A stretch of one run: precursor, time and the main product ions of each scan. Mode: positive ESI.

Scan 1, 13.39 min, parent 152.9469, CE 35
88.990 68
102.021 55
107.000 97
130.016 100
136.862 20
146.168 19
146.905 21

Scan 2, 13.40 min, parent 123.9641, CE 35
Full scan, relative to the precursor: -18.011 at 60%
53.956 83
100.856 91
123.964 100

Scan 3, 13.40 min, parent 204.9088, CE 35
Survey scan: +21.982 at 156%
54.295 47
74.821 45
122.498 48
147.335 45
147.344 55
147.354 90
147.363 95
147.373 80
147.382 48
147.418 46
149.023 50
156.644 48
173.458 100
173.466 63

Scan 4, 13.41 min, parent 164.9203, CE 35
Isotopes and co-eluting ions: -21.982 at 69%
56.891 69
63.796 66
82.578 82
88.681 70
95.379 78
113.945 65
124.592 62
126.556 62
164.920 100

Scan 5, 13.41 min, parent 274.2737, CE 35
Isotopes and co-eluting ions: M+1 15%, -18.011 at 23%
60.930 13
78.072 14
109.101 13
117.051 12
182.052 12
185.963 13
274.273 100

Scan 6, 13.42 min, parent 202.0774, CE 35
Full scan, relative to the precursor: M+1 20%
65.928 3
81.934 4
89.054 3
111.938 4
123.004 3
202.077 100

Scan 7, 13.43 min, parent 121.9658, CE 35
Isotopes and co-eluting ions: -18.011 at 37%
71.947 50
85.071 59
93.057 96
94.065 100
119.061 53
121.966 61

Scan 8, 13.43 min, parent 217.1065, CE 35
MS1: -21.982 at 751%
83.049 90
111.043 100
154.181 63
155.069 80
178.135 59
217.104 79

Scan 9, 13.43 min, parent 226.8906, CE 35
100.112 100
108.073 40
193.138 34
209.163 50

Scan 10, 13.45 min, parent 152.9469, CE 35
80.049 31
81.946 27
84.011 28
88.990 53
102.021 84
107.000 84
130.016 100
143.908 25

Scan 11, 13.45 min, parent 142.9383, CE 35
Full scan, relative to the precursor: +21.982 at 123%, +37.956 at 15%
53.777 87
56.577 89
56.782 79
71.302 89
73.517 84
110.454 93
124.210 100

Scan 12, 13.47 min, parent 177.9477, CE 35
59.060 31
88.021 100
91.054 69
98.873 34
135.931 39
159.114 32
162.956 34

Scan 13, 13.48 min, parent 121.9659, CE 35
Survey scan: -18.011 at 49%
51.930 63
62.929 64
66.040 51
83.873 58
93.057 100
94.065 69

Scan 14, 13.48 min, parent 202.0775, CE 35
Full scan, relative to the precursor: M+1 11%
53.757 3
56.552 4
56.752 4
82.716 3
84.944 4
99.161 3
113.625 3
120.791 4
148.758 3
149.345 4
173.458 10
182.992 4
188.436 3
202.077 100

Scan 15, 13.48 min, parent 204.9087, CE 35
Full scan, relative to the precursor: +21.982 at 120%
76.160 40
98.373 40
125.119 40
138.823 43
145.228 45
145.392 44
147.342 62
147.353 58
147.361 85
147.370 77
147.381 43
149.023 48
171.557 51
173.462 100

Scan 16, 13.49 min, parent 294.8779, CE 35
57.250 19
61.066 17
72.491 18
78.225 16
97.849 16
157.897 18
164.920 97
173.459 100

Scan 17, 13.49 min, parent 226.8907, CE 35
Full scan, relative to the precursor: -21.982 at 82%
78.990 24
82.094 24
100.112 100
103.038 26
122.016 27
193.069 21

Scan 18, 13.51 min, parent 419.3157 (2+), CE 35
147.338 36
147.347 22
147.357 42
147.365 41
147.374 32
149.023 100
149.087 22
155.026 21
173.462 50
185.645 22
254.166 20
282.904 26
350.894 26
394.802 28

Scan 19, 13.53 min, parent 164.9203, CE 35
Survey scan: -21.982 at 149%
51.833 100
61.161 93
63.385 97
65.218 89
67.828 94
71.139 95
74.181 87
75.437 82
83.114 95
84.303 87
122.279 99

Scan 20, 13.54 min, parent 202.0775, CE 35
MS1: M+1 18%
55.510 3
70.573 3
72.188 3
73.657 3
81.989 3
97.479 3
122.537 3
129.496 3
143.532 3
173.465 12
194.142 3
202.077 100

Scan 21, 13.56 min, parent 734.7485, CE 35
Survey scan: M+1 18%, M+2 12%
186.922 6
204.932 6
214.917 61
232.928 100
250.938 25
255.944 6
344.875 27
362.886 54
380.897 12
385.903 7
474.833 84
492.844 20
604.790 76
622.801 13

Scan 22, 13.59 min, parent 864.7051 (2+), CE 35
147.356 7
173.464 7
214.917 31
232.928 36
344.875 30
362.886 50
380.897 10
474.833 100
492.843 28
604.790 64
622.801 17
734.748 86
752.757 8
864.703 38

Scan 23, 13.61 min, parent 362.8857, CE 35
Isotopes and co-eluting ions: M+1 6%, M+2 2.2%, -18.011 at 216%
65.688 13
69.163 13
95.492 11
105.888 15
158.154 13
173.463 100
196.799 13
274.433 15

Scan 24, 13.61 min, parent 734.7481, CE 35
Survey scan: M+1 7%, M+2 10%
158.927 4
214.917 61
232.928 100
250.938 21
255.944 9
344.875 32
362.886 72
380.897 14
385.902 6
474.833 97
492.843 21
604.789 75
622.800 19
734.749 7

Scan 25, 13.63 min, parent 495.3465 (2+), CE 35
214.917 53
232.928 100
250.938 18
318.791 38
336.802 24
344.875 38
362.886 53
363.790 24
380.896 14
408.787 13
471.795 42
474.833 83
489.806 29
492.843 19

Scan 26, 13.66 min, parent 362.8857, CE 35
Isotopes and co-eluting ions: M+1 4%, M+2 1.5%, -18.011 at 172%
94.055 43
138.081 40
147.097 41
219.937 43
232.928 100

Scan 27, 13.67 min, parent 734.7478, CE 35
204.933 7
214.917 57
232.928 100
250.938 15
255.943 10
344.875 26
362.886 58
380.897 12
385.902 9
474.833 96
492.844 29
604.791 81
622.800 12
734.746 9

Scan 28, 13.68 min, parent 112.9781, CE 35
69.045 17
70.065 22
71.952 100
96.080 28

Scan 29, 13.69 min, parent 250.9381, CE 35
59.049 100
81.082 18
84.959 20
98.984 66
124.148 13
155.059 13
182.012 18
210.006 17
240.207 13

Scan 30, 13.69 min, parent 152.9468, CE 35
49.999 31
53.923 30
88.990 58
91.961 36
100.868 34
101.984 38
102.021 62
105.097 33
107.000 100
108.044 49
119.032 35
130.017 60

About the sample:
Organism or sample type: Homo sapiens
Acquired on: Obitrap ID-X Tribrid
Clinical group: deceased body donor
Time: 219 days post-mortem
Material: tibial bone
Decomposition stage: Skeletonised
Method: HILIC, positive ESI, metabolomics
Study: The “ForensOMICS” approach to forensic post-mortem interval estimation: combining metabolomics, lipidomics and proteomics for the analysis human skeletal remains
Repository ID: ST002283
